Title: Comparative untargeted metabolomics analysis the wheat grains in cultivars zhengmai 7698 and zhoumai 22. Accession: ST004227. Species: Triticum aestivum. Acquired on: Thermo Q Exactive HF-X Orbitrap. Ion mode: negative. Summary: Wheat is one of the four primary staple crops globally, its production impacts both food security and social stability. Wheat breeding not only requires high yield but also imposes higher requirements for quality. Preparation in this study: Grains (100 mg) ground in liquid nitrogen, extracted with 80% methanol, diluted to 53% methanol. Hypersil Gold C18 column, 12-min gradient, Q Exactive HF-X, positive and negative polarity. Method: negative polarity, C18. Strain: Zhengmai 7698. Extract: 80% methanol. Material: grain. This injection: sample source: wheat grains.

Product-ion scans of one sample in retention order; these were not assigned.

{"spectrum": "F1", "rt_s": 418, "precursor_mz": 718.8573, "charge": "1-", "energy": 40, "Mz": [193.9401, 215.0480, 220.8615, 220.8875, 291.1273, 300.9922, 310.9353, 359.7482, 360.2445, 421.1259, 593.7274, 626.1146], "RelativeIntensity": [0.33, 0.31, 1.00, 0.72, 0.28, 0.48, 0.41, 0.32, 0.34, 0.31, 0.31, 0.34]}

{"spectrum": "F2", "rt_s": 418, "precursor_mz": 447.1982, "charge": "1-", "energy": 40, "Mz": [78.9586, 112.9848, 118.9667, 146.9603, 152.9950, 174.9555, 213.9301, 213.9562, 225.0077, 242.9436, 300.9973, 310.9311, 379.2108, 426.9997], "RelativeIntensity": [0.04, 0.06, 0.05, 0.49, 0.08, 1.00, 0.11, 0.03, 0.05, 0.44, 0.05, 0.06, 0.05, 0.05]}

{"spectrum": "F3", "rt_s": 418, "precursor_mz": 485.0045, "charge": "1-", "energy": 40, "Mz": [74.1027, 141.8262, 174.9475, 301.0069, 340.9849, 357.0022, 376.9894, 385.1515, 404.9848, 424.9972, 444.9940, 465.0079, 485.0059], "RelativeIntensity": [0.15, 0.14, 0.17, 0.53, 0.18, 0.19, 0.23, 0.17, 0.17, 0.49, 0.21, 0.54, 1.00]}

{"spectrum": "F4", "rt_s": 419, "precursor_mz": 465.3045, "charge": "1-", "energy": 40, "Mz": [96.9590, 192.9302, 288.9924, 301.0110, 318.9859, 321.0004, 340.9872, 356.9942, 376.9948, 384.9952, 404.9839, 425.0028, 445.0034, 465.3053], "RelativeIntensity": [0.75, 0.04, 0.05, 0.09, 0.05, 0.05, 0.06, 0.05, 0.07, 0.12, 0.08, 0.17, 0.17, 1.00]}

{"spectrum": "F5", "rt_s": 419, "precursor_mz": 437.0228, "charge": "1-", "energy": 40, "Mz": [146.9625, 164.9266, 174.9574, 214.2672, 232.9163, 240.9924, 273.0002, 288.9924, 290.9907, 336.9940, 356.9893, 376.9947, 397.0004, 416.9997], "RelativeIntensity": [0.40, 0.95, 0.44, 0.32, 0.30, 0.28, 0.28, 0.36, 0.35, 0.34, 0.65, 0.95, 0.90, 1.00]}

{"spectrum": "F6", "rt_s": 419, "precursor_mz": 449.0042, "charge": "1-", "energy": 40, "Mz": [112.9844, 174.9569, 214.1831, 214.2091, 301.0058, 302.9885, 313.2384, 348.9951, 368.9855, 381.2224, 388.9941, 408.9974, 428.9883, 449.0031], "RelativeIntensity": [0.55, 0.17, 0.46, 0.84, 0.27, 0.18, 0.43, 0.16, 0.21, 0.39, 0.32, 0.35, 0.39, 1.00]}

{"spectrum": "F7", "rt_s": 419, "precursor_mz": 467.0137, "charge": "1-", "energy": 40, "Mz": [64.0885, 96.9590, 187.8096, 214.0675, 214.0933, 300.9799, 338.9902, 340.9853, 358.9962, 366.9837, 386.9910, 406.9868, 426.9857, 447.0049], "RelativeIntensity": [0.08, 0.40, 0.09, 0.23, 1.00, 0.26, 0.14, 0.18, 0.09, 0.10, 0.11, 0.12, 0.20, 0.31]}

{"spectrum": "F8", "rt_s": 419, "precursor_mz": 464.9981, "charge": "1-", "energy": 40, "Mz": [96.9591, 213.7741, 290.9904, 300.9669, 301.0057, 340.9911, 364.9933, 376.9884, 378.9898, 385.0120, 398.2578, 404.9928, 424.9989, 445.0060], "RelativeIntensity": [0.56, 1.00, 0.12, 0.11, 0.15, 0.08, 0.06, 0.16, 0.07, 0.06, 0.05, 0.19, 0.17, 0.17]}

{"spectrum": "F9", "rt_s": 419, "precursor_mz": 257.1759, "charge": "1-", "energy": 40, "Mz": [92.9952, 140.9956, 142.9919, 188.9979, 190.9945, 195.1748, 209.0046, 214.0914, 214.1176, 216.9895, 228.9918, 236.9999, 239.1651, 257.1760], "RelativeIntensity": [0.06, 0.06, 0.03, 0.07, 0.07, 0.41, 0.05, 0.29, 0.13, 0.18, 0.08, 0.10, 0.47, 1.00]}

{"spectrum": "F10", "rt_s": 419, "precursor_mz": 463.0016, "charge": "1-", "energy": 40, "Mz": [102.9485, 112.9851, 146.9390, 190.9293, 214.0605, 214.0866, 301.0025, 314.9907, 362.9925, 382.9968, 402.9870, 422.9955, 443.0041, 463.0052], "RelativeIntensity": [0.21, 0.20, 0.30, 0.20, 1.00, 0.61, 0.40, 0.14, 0.21, 0.28, 0.22, 0.28, 0.43, 0.83]}

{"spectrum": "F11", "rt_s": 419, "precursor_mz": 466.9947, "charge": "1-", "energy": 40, "Mz": [92.9950, 96.9589, 98.9557, 214.0267, 214.0604, 214.1023, 301.0035, 340.9867, 376.9850, 386.9926, 406.9951, 426.9961, 447.0052, 466.9984], "RelativeIntensity": [0.18, 0.67, 0.15, 0.17, 0.75, 0.25, 0.17, 0.29, 0.15, 0.26, 0.24, 0.28, 0.52, 1.00]}

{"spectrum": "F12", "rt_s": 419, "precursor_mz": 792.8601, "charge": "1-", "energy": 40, "Mz": [59.9674, 132.0309, 215.8518, 215.8783, 299.0803, 300.9803, 301.0127, 430.8208, 617.7394], "RelativeIntensity": [0.13, 0.13, 1.00, 0.49, 0.13, 0.24, 0.14, 0.13, 0.14]}
